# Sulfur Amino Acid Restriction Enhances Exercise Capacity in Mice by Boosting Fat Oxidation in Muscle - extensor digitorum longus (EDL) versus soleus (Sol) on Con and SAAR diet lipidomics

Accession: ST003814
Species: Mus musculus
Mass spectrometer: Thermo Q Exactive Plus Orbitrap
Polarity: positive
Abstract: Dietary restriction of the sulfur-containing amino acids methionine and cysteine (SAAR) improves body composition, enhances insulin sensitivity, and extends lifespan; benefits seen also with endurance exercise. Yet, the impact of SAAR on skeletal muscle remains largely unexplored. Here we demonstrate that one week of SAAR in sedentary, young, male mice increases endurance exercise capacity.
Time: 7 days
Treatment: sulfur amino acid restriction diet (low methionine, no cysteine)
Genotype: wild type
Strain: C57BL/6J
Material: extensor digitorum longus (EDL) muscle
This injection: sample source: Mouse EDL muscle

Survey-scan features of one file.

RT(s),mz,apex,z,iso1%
736,570.473,2.0e5,-,-
738,414.411,8.2e5,1,22
738,518.421,4.3e5,1,36
738,750.504,4.2e5,1,37
738,800.522,3.7e5,1,54
738,809.544,2.9e5,1,54
738,910.544,2.2e5,-,-
738,461.399,2.1e5,-,-
739,441.372,1.6e6,-,-
739,702.649,1.3e6,1,45
739,715.646,1.3e6,1,43
739,537.879,1.2e6,1,15
739,639.582,9.4e5,1,63
739,674.620,5.7e5,1,49
739,465.478,4.9e5,1,35
739,439.462,3.6e5,-,-
739,393.336,3.6e5,-,-
739,816.719,3.3e5,1,58
739,739.646,3.1e5,-,-
739,802.703,3.1e5,1,51
739,535.884,2.6e5,-,-
739,442.388,2.5e5,-,-
739,732.661,2.2e5,1,54
739,576.571,2.0e5,-,-
739,691.314,2.0e5,-,-
739,598.939,2.0e5,-,-
739,788.688,1.9e5,-,-
739,832.714,1.9e5,1,47
739,674.287,1.9e5,-,-
741,477.467,1.3e6,1,35
741,846.729,4.9e5,-,-
741,528.478,4.6e5,1,41
741,420.318,3.9e5,-,-
741,453.478,3.1e5,-,-
741,505.352,2.7e5,-,-
741,550.556,2.5e5,-,-
742,463.378,7.7e5,1,33
742,531.475,4.8e5,1,28
742,834.528,4.5e5,1,60
742,605.300,4.5e5,1,36
742,509.493,4.0e5,1,36
742,540.478,3.2e5,-,-
742,608.598,2.6e5,-,-
742,362.305,2.4e5,-,-
742,498.452,2.2e5,-,-
743,752.522,5.6e5,1,44
743,526.519,3.2e5,-,-
743,514.462,3.1e5,-,-
743,753.723,2.5e5,-,-
745,701.561,1.1e6,1,43
745,578.587,9.6e5,1,44
745,648.629,3.3e5,-,-
745,468.477,2.9e5,-,-
745,447.431,2.6e5,-,-
746,489.478,1.6e6,1,33
746,566.551,1.0e6,1,38
746,552.572,9.4e5,1,33
746,410.339,8.3e5,1,26
746,433.415,7.4e5,1,25
746,776.714,7.3e5,1,36
746,838.559,6.2e5,-,-
746,839.554,6.0e5,1,45
746,549.524,5.6e5,1,39
746,622.613,5.2e5,1,46
746,884.544,5.1e5,1,61
746,501.464,4.7e5,-,-
746,524.540,4.5e5,1,42
746,716.522,3.0e5,1,37
746,451.451,2.7e5,1,37
748,636.629,8.0e5,1,16
748,566.587,7.5e5,1,48
748,516.478,3.7e5,-,-
748,826.538,3.2e5,1,58
748,650.645,3.0e5,1,45
748,542.493,2.9e5,-,-
748,822.528,2.6e5,1,42
748,835.559,2.4e5,-,-
748,844.510,2.0e5,-,-
748,384.334,2.0e5,-,-
749,980.646,1.3e6,1,57
749,445.367,3.9e5,-,-
749,530.493,3.8e5,1,39
749,383.352,2.1e5,-,-
751,443.388,1.3e6,1,32
751,497.304,1.9e5,-,-
752,726.504,1.5e6,1,41
752,551.504,2.4e5,1,45
752,354.373,1.9e5,-,-
753,689.559,9.2e5,1,45
753,624.592,2.8e5,-,-
753,740.544,2.0e5,-,-
755,663.640,8.5e5,1,41
755,472.400,4.8e5,1,30
755,950.635,3.1e5,1,56
755,428.373,2.9e5,-,-
755,824.520,2.6e5,-,-
755,407.388,1.9e5,-,-
756,719.569,1.2e6,-,-
756,865.570,2.9e5,1,51
758,939.596,5.3e5,1,63
758,423.362,5.1e5,1,37
758,752.538,4.4e5,1,50
758,682.460,4.3e5,1,44
758,665.433,3.4e5,-,-
758,676.304,2.4e5,-,-
759,383.330,7.7e5,-,-
759,764.538,5.9e5,1,54
759,738.522,4.1e5,1,50
759,461.399,2.0e5,-,-
760,647.422,1.1e6,1,40
760,353.341,5.4e5,-,-
760,720.573,5.1e5,1,19
760,790.537,4.4e5,-,-
762,782.713,1.2e6,1,50
762,411.362,1.1e6,1,33
762,395.388,4.8e5,1,28
762,492.405,3.9e5,-,-
762,506.363,3.5e5,1,36
762,433.331,3.0e5,-,-
762,755.743,2.7e5,-,-
762,412.342,2.4e5,-,-
762,284.294,2.4e5,-,-
762,793.548,2.0e5,-,-
763,577.519,1.7e6,1,38
763,770.713,1.0e6,1,52
763,522.597,9.8e5,1,36
763,749.533,7.6e5,1,43
763,780.531,6.4e5,-,-
763,771.515,5.2e5,1,39
763,728.666,4.8e5,1,55
763,781.758,4.6e5,-,-
763,798.543,4.3e5,1,47
763,431.352,2.9e5,-,-
765,692.523,1.6e6,1,39
765,681.428,1.1e6,1,45
765,754.518,5.8e5,1,51
765,760.693,3.9e5,1,49
765,726.486,3.5e5,1,47
765,880.591,2.6e5,-,-
765,777.497,2.5e5,-,-
765,561.561,2.5e5,1,50
765,741.661,2.0e5,1,53
765,626.215,2.0e5,-,-
766,671.608,6.9e5,1,49
766,374.305,5.9e5,1,27
766,797.688,5.8e5,-,-
766,924.270,4.3e5,1,83
766,705.590,3.7e5,-,-
766,447.419,2.4e5,-,-
766,387.362,2.2e5,-,-
767,909.546,7.5e5,1,54
767,665.597,6.9e5,1,52
767,790.703,5.8e5,-,-
767,431.388,3.0e5,1,36
767,889.571,2.4e5,-,-
767,413.362,2.1e5,-,-
767,834.729,2.0e5,-,-
767,674.288,1.9e5,-,-
769,742.538,7.4e5,1,43
769,911.565,7.3e5,1,52
769,651.535,7.0e5,1,52
769,933.547,4.9e5,1,52
769,742.481,2.7e5,1,47
770,445.403,4.5e5,-,-
772,887.564,1.7e6,1,47
772,627.534,1.4e6,1,44
772,852.554,9.5e5,1,56
772,760.490,4.3e5,1,48
772,816.493,3.0e5,1,53
772,584.525,2.6e5,-,-
772,836.590,2.2e5,1,48
772,777.846,2.2e5,1,48
773,776.521,1.0e6,1,52
773,850.535,7.2e5,1,55
773,385.346,5.0e5,1,26
773,594.582,2.9e5,-,-
774,757.546,3.8e5,-,-
774,791.540,2.4e5,-,-
776,782.546,1.0e6,1,57
776,649.401,7.3e5,1,36
776,724.507,2.5e5,-,-
776,512.504,2.2e5,-,-
777,696.475,1.6e6,1,46
777,768.532,1.5e6,1,40
777,419.315,1.5e6,-,-
777,366.372,1.4e6,1,26
777,740.501,7.8e5,1,43
777,679.449,6.4e5,1,57
777,812.558,6.3e5,1,59
777,796.564,4.9e5,1,50
777,409.403,4.6e5,-,-
777,753.497,3.9e5,-,-
777,752.537,3.9e5,-,-
777,791.707,3.6e5,-,-
777,791.512,3.3e5,1,60
777,717.425,3.3e5,1,41
777,666.428,3.2e5,-,-
777,355.320,3.2e5,-,-
777,784.528,3.1e5,-,-
777,788.543,2.5e5,1,41
